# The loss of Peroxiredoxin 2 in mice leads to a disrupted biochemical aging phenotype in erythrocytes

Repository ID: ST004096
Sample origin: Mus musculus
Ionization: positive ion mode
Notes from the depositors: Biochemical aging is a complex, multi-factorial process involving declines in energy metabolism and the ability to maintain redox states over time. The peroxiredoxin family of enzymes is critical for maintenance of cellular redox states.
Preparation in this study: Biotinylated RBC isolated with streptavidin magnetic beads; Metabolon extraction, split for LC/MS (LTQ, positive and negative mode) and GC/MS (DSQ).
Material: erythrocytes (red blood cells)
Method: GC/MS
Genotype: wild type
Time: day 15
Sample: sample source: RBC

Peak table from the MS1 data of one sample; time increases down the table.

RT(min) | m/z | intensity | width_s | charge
10.32 | 96.0 | 6.8e4 | 1 | -
10.34 | 75.0 | 2.0e5 | 2 | -
10.34 | 117.1 | 1.5e5 | 1 | -
10.34 | 74.1 | 6.4e4 | 3 | -
10.34 | 72.6 | 2.4e5 | 1 | -
10.34 | 285.3 | 1.3e5 | 1 | -
10.34 | 129.2 | 6.2e4 | 1 | -
10.34 | 116.3 | 6.2e4 | 1 | -
10.35 | 209.1 | 9.4e4 | 2 | -
10.36 | 146.5 | 8.9e4 | 1 | -
10.38 | 96.1 | 6.5e4 | 3 | -
10.40 | 193.2 | 6.2e4 | 1 | -
10.40 | 133.1 | 6.1e4 | 2 | -
10.41 | 327.3 | 1.1e5 | 2 | -
10.41 | 407.2 | 7.0e4 | 1 | -
10.41 | 156.3 | 1.0e5 | 1 | -
10.42 | 405.1 | 1.9e5 | 1 | 1
10.42 | 327.0 | 1.6e5 | 2 | -
10.42 | 148.2 | 9.4e4 | 1 | -
10.45 | 149.1 | 1.1e5 | 2 | -
10.45 | 280.8 | 7.9e4 | 3 | -
10.45 | 281.2 | 8.9e4 | 3 | -
10.45 | 131.3 | 6.7e4 | 2 | -
10.46 | 264.0 | 8.6e4 | 2 | -
10.46 | 69.1 | 7.6e4 | 1 | -
10.47 | 72.3 | 9.1e4 | 1 | -
10.48 | 206.4 | 9.9e4 | 3 | -
10.49 | 280.8 | 6.1e4 | 2 | -
10.51 | 519.3 | 7.2e4 | 1 | -
10.52 | 188.2 | 2.1e5 | 1 | -
10.52 | 74.1 | 1.7e5 | 1 | -
10.52 | 86.1 | 7.0e4 | 2 | -
10.52 | 100.1 | 6.1e4 | 2 | -
10.52 | 209.1 | 9.4e4 | 6 | -
10.52 | 217.3 | 6.0e4 | 2 | -
10.53 | 72.0 | 6.7e4 | 2 | -
10.53 | 208.2 | 1.3e5 | 3 | -
10.56 | 206.8 | 2.8e5 | 2 | -
10.56 | 204.2 | 2.4e5 | 1 | -
10.57 | 205.3 | 1.0e5 | 2 | -
10.57 | 148.2 | 8.1e4 | 2 | -
10.57 | 145.8 | 6.0e4 | 2 | -
10.57 | 191.1 | 1.1e5 | 3 | -
10.57 | 206.0 | 6.0e4 | 2 | -
10.58 | 193.2 | 6.9e4 | 2 | -
10.58 | 299.1 | 6.2e4 | 1 | -
10.59 | 281.2 | 1.1e5 | 3 | -
10.60 | 70.3 | 7.5e4 | 1 | -
10.61 | 77.1 | 1.7e5 | 1 | -
10.61 | 104.2 | 1.4e5 | 2 | -
10.61 | 116.9 | 1.2e5 | 2 | -
10.61 | 119.2 | 1.2e5 | 2 | -
10.61 | 55.1 | 2.4e5 | 1 | -
10.61 | 71.0 | 1.6e5 | 1 | -
10.61 | 65.0 | 1.3e5 | 1 | -
10.61 | 78.1 | 1.3e5 | 1 | -
10.61 | 89.4 | 1.2e5 | 1 | -
10.61 | 56.3 | 1.0e5 | 1 | -
10.61 | 79.2 | 1.0e5 | 1 | -
10.61 | 69.1 | 8.6e4 | 2 | -
10.61 | 245.3 | 8.5e4 | 1 | -
10.61 | 85.2 | 7.2e4 | 1 | -
10.61 | 106.2 | 7.0e4 | 2 | -
10.62 | 72.2 | 8.4e4 | 2 | -
10.62 | 96.2 | 7.2e4 | 1 | -
10.62 | 79.0 | 6.5e4 | 1 | -
10.62 | 83.2 | 6.3e4 | 1 | -
10.62 | 102.9 | 5.9e4 | 2 | -
10.63 | 146.6 | 1.4e5 | 3 | -
10.64 | 209.1 | 1.0e5 | 2 | -
10.66 | 205.5 | 7.3e4 | 2 | -
10.66 | 133.3 | 5.9e4 | 3 | -
10.67 | 148.3 | 7.4e4 | 1 | -
10.69 | 74.7 | 7.7e4 | 2 | -
10.70 | 206.2 | 8.8e4 | 6 | -
10.72 | 281.2 | 9.4e4 | 4 | -
10.73 | 206.7 | 2.2e5 | 1 | -
10.73 | 154.2 | 1.5e5 | 2 | -
10.74 | 96.1 | 7.5e4 | 2 | -
10.74 | 71.2 | 7.4e4 | 1 | -
10.74 | 127.1 | 6.7e4 | 1 | -
10.74 | 190.8 | 6.3e4 | 3 | -
10.74 | 72.3 | 2.5e5 | 2 | -
10.74 | 155.2 | 2.2e5 | 1 | -
10.74 | 100.1 | 2.2e5 | 1 | 1
10.74 | 86.1 | 2.1e5 | 1 | -
10.74 | 59.1 | 1.6e5 | 1 | -
10.74 | 228.3 | 1.5e5 | 1 | -
10.74 | 130.2 | 1.5e5 | 1 | -
10.74 | 173.0 | 1.5e5 | 1 | -
10.74 | 115.1 | 1.4e5 | 1 | -
10.74 | 146.0 | 1.3e5 | 2 | -
10.74 | 88.2 | 1.3e5 | 1 | -
10.74 | 114.2 | 1.3e5 | 1 | -
10.74 | 129.1 | 1.2e5 | 2 | -
10.74 | 229.3 | 1.2e5 | 2 | -
10.74 | 157.1 | 1.2e5 | 1 | -
10.74 | 133.1 | 1.2e5 | 1 | 1
10.74 | 231.2 | 1.2e5 | 1 | -
10.74 | 69.0 | 1.1e5 | 2 | -
10.74 | 140.2 | 1.1e5 | 1 | -
10.74 | 202.2 | 1.0e5 | 1 | -
10.74 | 218.2 | 9.8e4 | 2 | -
10.74 | 131.1 | 8.8e4 | 1 | -
10.74 | 151.1 | 7.7e4 | 2 | -
10.74 | 84.0 | 7.4e4 | 2 | -
10.74 | 102.1 | 7.4e4 | 1 | -
10.74 | 57.1 | 7.3e4 | 2 | -
10.74 | 112.2 | 6.9e4 | 1 | -
10.74 | 55.1 | 6.6e4 | 2 | -
10.74 | 186.2 | 6.5e4 | 1 | -
10.74 | 116.1 | 6.5e4 | 1 | -
10.74 | 142.2 | 6.3e4 | 1 | -
10.74 | 232.2 | 6.3e4 | 1 | -
10.74 | 434.4 | 6.1e4 | 1 | -
10.74 | 329.2 | 5.9e4 | 1 | -
10.74 | 200.1 | 2.1e5 | 1 | -
10.74 | 153.8 | 1.0e5 | 2 | -
10.74 | 117.2 | 7.8e4 | 2 | -
10.74 | 77.1 | 7.1e4 | 4 | -
10.74 | 172.4 | 6.8e4 | 2 | -
10.74 | 141.4 | 6.4e4 | 1 | -
10.74 | 191.2 | 6.4e4 | 3 | -
10.77 | 75.3 | 1.0e5 | 2 | -
10.78 | 191.1 | 8.6e4 | 2 | -
10.78 | 66.0 | 6.0e4 | 3 | -
10.79 | 75.0 | 1.9e5 | 2 | -
10.79 | 116.5 | 6.9e4 | 1 | -
10.79 | 243.3 | 6.2e4 | 1 | -
10.79 | 245.3 | 6.1e4 | 1 | -
10.80 | 55.1 | 6.9e4 | 1 | -
10.80 | 117.1 | 6.3e4 | 3 | -
10.80 | 209.1 | 8.8e4 | 2 | -
10.83 | 76.9 | 6.6e4 | 2 | -
10.84 | 74.0 | 8.3e4 | 2 | -
10.85 | 206.4 | 6.4e4 | 2 | -
10.88 | 74.8 | 9.7e4 | 4 | -
10.89 | 205.1 | 7.3e4 | 1 | -
10.89 | 300.3 | 5.9e4 | 1 | -
10.91 | 208.9 | 7.0e4 | 3 | -
10.91 | 206.1 | 6.3e4 | 2 | -
10.94 | 132.9 | 8.1e4 | 2 | -
10.94 | 206.7 | 1.8e5 | 1 | -
10.94 | 69.0 | 6.9e4 | 1 | -
10.95 | 299.2 | 7.8e4 | 2 | -
10.96 | 148.1 | 7.5e4 | 4 | -
10.96 | 148.3 | 6.4e4 | 6 | -
10.97 | 149.3 | 1.7e5 | 2 | -
10.97 | 209.1 | 8.6e4 | 1 | -
10.97 | 74.3 | 6.0e4 | 3 | -
10.97 | 149.0 | 9.3e4 | 2 | -
10.99 | 72.4 | 7.6e4 | 2 | -
10.99 | 77.1 | 7.8e4 | 5 | -
10.99 | 190.8 | 7.4e4 | 2 | -
11.00 | 191.2 | 1.4e5 | 2 | -
11.00 | 203.5 | 9.0e4 | 2 | -
11.01 | 72.1 | 5.9e4 | 5 | -
11.02 | 208.1 | 1.2e5 | 1 | -
11.03 | 299.1 | 6.5e4 | 3 | -
11.03 | 76.8 | 6.2e4 | 1 | -
11.05 | 206.5 | 1.6e5 | 2 | -
11.06 | 204.8 | 6.5e4 | 2 | -
11.07 | 206.2 | 1.0e5 | 1 | -
11.07 | 133.2 | 7.8e4 | 2 | -
11.08 | 193.1 | 6.8e4 | 2 | -
11.11 | 206.0 | 9.1e4 | 1 | -
11.11 | 166.1 | 7.3e4 | 2 | -
11.13 | 299.1 | 6.9e4 | 5 | -
11.13 | 77.1 | 6.6e4 | 3 | -
11.17 | 146.3 | 6.5e4 | 2 | -
11.18 | 96.1 | 7.0e4 | 2 | -
11.19 | 148.3 | 6.9e4 | 2 | -
11.20 | 72.1 | 6.3e4 | 2 | -
11.21 | 147.3 | 2.1e5 | 1 | -
11.22 | 281.1 | 1.1e5 | 3 | 1
11.24 | 206.3 | 1.3e5 | 2 | -
11.26 | 280.9 | 7.4e4 | 1 | -
11.28 | 59.1 | 6.1e4 | 1 | -
11.31 | 299.1 | 9.9e4 | 4 | -
11.31 | 75.1 | 1.5e5 | 2 | -
11.32 | 193.2 | 6.3e4 | 3 | -
11.33 | 209.2 | 1.0e5 | 1 | -
11.36 | 312.2 | 1.7e5 | 1 | -
11.36 | 68.3 | 8.2e4 | 1 | -
11.36 | 201.3 | 7.8e4 | 1 | -
11.36 | 59.1 | 7.6e4 | 1 | -
11.36 | 76.5 | 7.0e4 | 3 | -
11.36 | 282.1 | 6.7e4 | 1 | -
11.36 | 116.1 | 2.8e5 | 2 | -
11.36 | 131.1 | 2.3e5 | 1 | -
11.36 | 118.0 | 2.0e5 | 1 | -
11.36 | 133.1 | 1.8e5 | 1 | -
11.36 | 69.1 | 1.6e5 | 1 | -
11.36 | 128.4 | 1.6e5 | 1 | -
11.36 | 57.1 | 1.4e5 | 1 | -
11.36 | 71.2 | 1.1e5 | 1 | -
11.36 | 146.2 | 9.9e4 | 1 | -
11.36 | 56.1 | 9.7e4 | 1 | -
11.36 | 95.1 | 7.8e4 | 1 | -
11.36 | 269.2 | 7.5e4 | 1 | -
11.36 | 311.6 | 7.1e4 | 1 | -
11.36 | 115.3 | 6.7e4 | 1 | -
11.36 | 67.1 | 6.1e4 | 1 | -
11.37 | 71.0 | 1.0e5 | 2 | -
11.37 | 83.3 | 8.9e4 | 1 | -
11.37 | 81.2 | 7.5e4 | 1 | -
11.37 | 208.1 | 1.2e5 | 3 | -
11.39 | 205.6 | 6.0e4 | 3 | -
11.40 | 206.5 | 1.4e5 | 2 | -
11.40 | 131.5 | 5.9e4 | 1 | -
11.42 | 74.5 | 8.8e4 | 2 | -
11.45 | 191.2 | 9.7e4 | 6 | -
11.46 | 355.3 | 8.0e4 | 1 | -
11.46 | 55.2 | 6.5e4 | 1 | -
11.47 | 221.3 | 8.5e4 | 2 | -
11.47 | 148.1 | 9.6e4 | 2 | -
11.47 | 75.3 | 1.1e5 | 2 | -
11.50 | 77.1 | 8.6e4 | 2 | -
11.50 | 209.1 | 8.2e4 | 7 | -
11.51 | 133.1 | 8.9e4 | 1 | -
11.52 | 149.2 | 7.5e4 | 2 | -
11.52 | 78.1 | 7.3e4 | 1 | -
11.52 | 190.7 | 6.6e4 | 2 | -
11.54 | 96.0 | 8.0e4 | 2 | -
11.55 | 318.2 | 2.7e5 | 1 | 1
11.55 | 191.2 | 2.4e5 | 1 | -
11.55 | 204.2 | 1.6e5 | 1 | -
11.55 | 72.2 | 9.9e4 | 2 | -
11.55 | 146.3 | 9.4e4 | 2 | -
11.55 | 102.9 | 6.2e4 | 1 | -
11.55 | 216.6 | 1.1e5 | 2 | -
11.55 | 129.1 | 9.0e4 | 1 | 1
11.55 | 192.1 | 8.3e4 | 1 | -
11.55 | 148.1 | 8.1e4 | 3 | -
11.55 | 221.2 | 7.6e4 | 2 | -
11.55 | 205.3 | 7.2e4 | 2 | -
11.56 | 55.0 | 6.3e4 | 1 | -
11.58 | 206.7 | 1.4e5 | 1 | -
11.61 | 96.1 | 9.4e4 | 1 | -
11.61 | 70.2 | 9.1e4 | 2 | -
11.62 | 132.8 | 1.9e5 | 2 | -
11.62 | 65.1 | 1.6e5 | 1 | -
11.62 | 117.2 | 8.8e4 | 2 | -
11.62 | 118.1 | 8.7e4 | 1 | -
11.62 | 76.5 | 7.9e4 | 2 | -
11.62 | 66.1 | 6.6e4 | 3 | -
11.62 | 104.1 | 2.8e5 | 1 | -
11.62 | 71.1 | 2.1e5 | 2 | -
11.62 | 78.1 | 1.9e5 | 1 | -
11.62 | 89.8 | 1.9e5 | 2 | -
11.62 | 69.1 | 1.6e5 | 2 | -
11.62 | 119.0 | 1.4e5 | 1 | -
11.62 | 103.2 | 1.3e5 | 1 | -
11.62 | 134.2 | 1.3e5 | 1 | -
11.62 | 56.2 | 1.1e5 | 1 | -
11.62 | 106.1 | 1.1e5 | 1 | 1
11.62 | 67.1 | 1.0e5 | 1 | -
11.62 | 79.0 | 9.2e4 | 1 | -
11.62 | 77.1 | 9.0e4 | 2 | -
11.63 | 85.2 | 8.9e4 | 1 | -
11.63 | 119.3 | 8.7e4 | 2 | -
11.63 | 156.2 | 7.8e4 | 2 | -
11.63 | 272.6 | 7.4e4 | 2 | -
11.63 | 211.1 | 7.3e4 | 1 | -
11.63 | 128.4 | 7.1e4 | 1 | -
11.63 | 68.4 | 6.6e4 | 2 | -
11.63 | 131.8 | 5.9e4 | 2 | -
11.63 | 299.1 | 1.7e5 | 3 | -
11.63 | 300.1 | 1.1e5 | 2 | 1
11.63 | 217.2 | 8.4e4 | 1 | -
11.63 | 74.1 | 7.9e4 | 1 | -
11.64 | 146.0 | 8.1e4 | 1 | -
11.65 | 206.0 | 8.2e4 | 2 | -
11.65 | 97.2 | 7.7e4 | 1 | -
11.65 | 96.4 | 6.2e4 | 2 | -
11.65 | 209.1 | 8.7e4 | 3 | -
11.65 | 193.1 | 7.1e4 | 1 | -
11.67 | 146.7 | 1.4e5 | 1 | -
11.68 | 147.4 | 1.1e5 | 2 | -
11.68 | 75.3 | 8.8e4 | 2 | -
11.70 | 208.9 | 6.0e4 | 1 | -
11.71 | 206.4 | 1.4e5 | 2 | -
11.71 | 131.1 | 6.0e4 | 1 | -
11.71 | 191.2 | 7.9e4 | 3 | -
11.71 | 148.1 | 7.0e4 | 2 | -
11.72 | 221.1 | 6.1e4 | 1 | -
11.72 | 193.2 | 6.4e4 | 2 | -
11.72 | 74.1 | 6.2e4 | 4 | -
11.74 | 72.7 | 1.9e5 | 4 | -
11.75 | 206.3 | 1.2e5 | 1 | -
11.75 | 133.1 | 8.8e4 | 3 | -
11.76 | 314.3 | 6.4e4 | 2 | -
11.77 | 92.8 | 5.9e4 | 1 | -
11.78 | 281.2 | 1.1e5 | 2 | -
11.78 | 191.1 | 7.6e4 | 2 | -
11.78 | 209.2 | 7.9e4 | 5 | -
11.78 | 77.2 | 7.3e4 | 3 | -
11.79 | 131.1 | 6.9e4 | 1 | -
11.80 | 72.1 | 7.7e4 | 3 | -
11.81 | 208.2 | 1.7e5 | 1 | -
11.82 | 283.2 | 6.4e4 | 1 | -
11.83 | 327.4 | 7.1e4 | 1 | -
11.83 | 55.2 | 6.1e4 | 2 | -
11.84 | 149.1 | 6.9e4 | 1 | -
11.85 | 96.1 | 6.2e4 | 2 | -
11.85 | 72.2 | 7.3e4 | 2 | -
11.88 | 206.4 | 1.2e5 | 2 | -
11.93 | 341.2 | 1.3e5 | 2 | -
11.93 | 342.1 | 1.3e5 | 2 | -
11.93 | 191.0 | 1.1e5 | 1 | -
11.93 | 285.4 | 1.0e5 | 1 | 1
11.93 | 296.0 | 8.1e4 | 2 | -
11.93 | 205.2 | 7.2e4 | 2 | -
11.93 | 313.4 | 7.1e4 | 2 | -
11.93 | 210.1 | 7.0e4 | 1 | -
11.93 | 227.0 | 2.3e5 | 1 | 1
11.93 | 72.2 | 2.1e5 | 1 | -
11.93 | 225.1 | 1.8e5 | 2 | -
11.93 | 269.2 | 1.4e5 | 2 | -
11.93 | 76.9 | 1.4e5 | 1 | -
11.93 | 388.3 | 1.3e5 | 2 | -
11.93 | 283.2 | 1.2e5 | 1 | -
11.93 | 253.2 | 1.2e5 | 1 | -
11.93 | 284.9 | 1.1e5 | 1 | 1
11.93 | 148.1 | 1.1e5 | 2 | -
11.93 | 385.0 | 1.0e5 | 1 | -
11.93 | 55.1 | 1.0e5 | 1 | -
11.93 | 135.1 | 9.8e4 | 1 | -
11.93 | 209.2 | 9.7e4 | 2 | -
11.93 | 254.1 | 8.0e4 | 1 | 1
11.93 | 389.0 | 7.8e4 | 2 | -
11.93 | 195.1 | 7.5e4 | 2 | -
11.93 | 193.2 | 7.2e4 | 1 | -
11.93 | 217.4 | 7.1e4 | 3 | -
11.93 | 295.0 | 7.0e4 | 1 | -
11.93 | 181.1 | 6.7e4 | 1 | -
11.93 | 267.1 | 6.6e4 | 1 | -
11.93 | 149.0 | 6.5e4 | 3 | -
11.93 | 131.4 | 6.3e4 | 1 | -
11.94 | 191.3 | 1.2e5 | 2 | -
11.94 | 252.7 | 1.0e5 | 1 | -
11.94 | 217.1 | 7.8e4 | 2 | -
11.94 | 268.0 | 6.4e4 | 1 | -
11.95 | 206.1 | 9.4e4 | 2 | -
11.95 | 282.1 | 9.0e4 | 1 | -
11.96 | 56.1 | 1.3e5 | 1 | -
11.96 | 96.7 | 6.1e4 | 2 | -
11.97 | 132.8 | 1.1e5 | 2 | -
11.99 | 205.9 | 8.3e4 | 2 | -
12.01 | 221.3 | 8.0e4 | 1 | -
12.01 | 281.1 | 1.8e5 | 2 | -
12.01 | 282.1 | 6.4e4 | 2 | -
12.01 | 342.3 | 1.2e5 | 1 | -
12.01 | 191.1 | 1.1e5 | 2 | -
12.01 | 226.8 | 1.0e5 | 2 | -
12.01 | 315.0 | 1.0e5 | 1 | -
12.01 | 317.1 | 6.8e4 | 2 | -
12.02 | 299.1 | 2.6e5 | 2 | -
12.02 | 211.1 | 2.3e5 | 1 | 1
12.02 | 74.1 | 1.6e5 | 1 | -
12.02 | 227.2 | 1.6e5 | 1 | 1
12.02 | 133.1 | 1.3e5 | 1 | 1
12.02 | 243.4 | 1.1e5 | 1 | 1
12.02 | 217.3 | 7.9e4 | 1 | -
12.02 | 128.7 | 6.9e4 | 2 | -
12.02 | 255.1 | 6.8e4 | 2 | -
12.02 | 129.2 | 6.5e4 | 2 | -
12.02 | 242.2 | 6.2e4 | 1 | -
12.02 | 315.4 | 7.8e4 | 2 | -
12.02 | 341.1 | 6.8e4 | 4 | -
12.02 | 76.7 | 6.0e4 | 2 | -
12.04 | 206.2 | 9.6e4 | 2 | -
12.04 | 67.0 | 1.6e5 | 2 | -
12.04 | 81.1 | 9.4e4 | 2 | -
12.04 | 95.2 | 7.6e4 | 1 | -
12.04 | 109.2 | 6.3e4 | 2 | -
12.05 | 77.1 | 1.0e5 | 4 | -
12.05 | 96.1 | 9.5e4 | 6 | -
12.05 | 59.1 | 6.3e4 | 2 | -
12.06 | 116.8 | 1.7e5 | 2 | -
12.06 | 339.3 | 2.4e5 | 1 | 1
12.06 | 55.1 | 2.0e5 | 1 | -
12.06 | 145.1 | 1.8e5 | 1 | -
12.06 | 132.2 | 1.1e5 | 1 | -
12.06 | 96.9 | 1.0e5 | 2 | -
12.06 | 56.2 | 6.8e4 | 1 | -
12.06 | 110.2 | 6.2e4 | 1 | -
12.06 | 82.7 | 6.0e4 | 2 | -
12.06 | 84.1 | 5.9e4 | 1 | -
12.07 | 72.5 | 2.6e5 | 2 | -
12.07 | 116.4 | 1.3e5 | 2 | -
12.07 | 69.1 | 1.1e5 | 3 | -
12.07 | 209.1 | 9.5e4 | 1 | -
12.07 | 76.0 | 6.7e4 | 1 | -
12.08 | 280.9 | 9.2e4 | 3 | -
12.09 | 146.0 | 6.0e4 | 2 | -
12.12 | 74.1 | 6.0e4 | 1 | -
12.13 | 72.3 | 8.7e4 | 2 | -
12.13 | 298.9 | 8.0e4 | 3 | -
12.13 | 188.2 | 7.6e4 | 2 | -
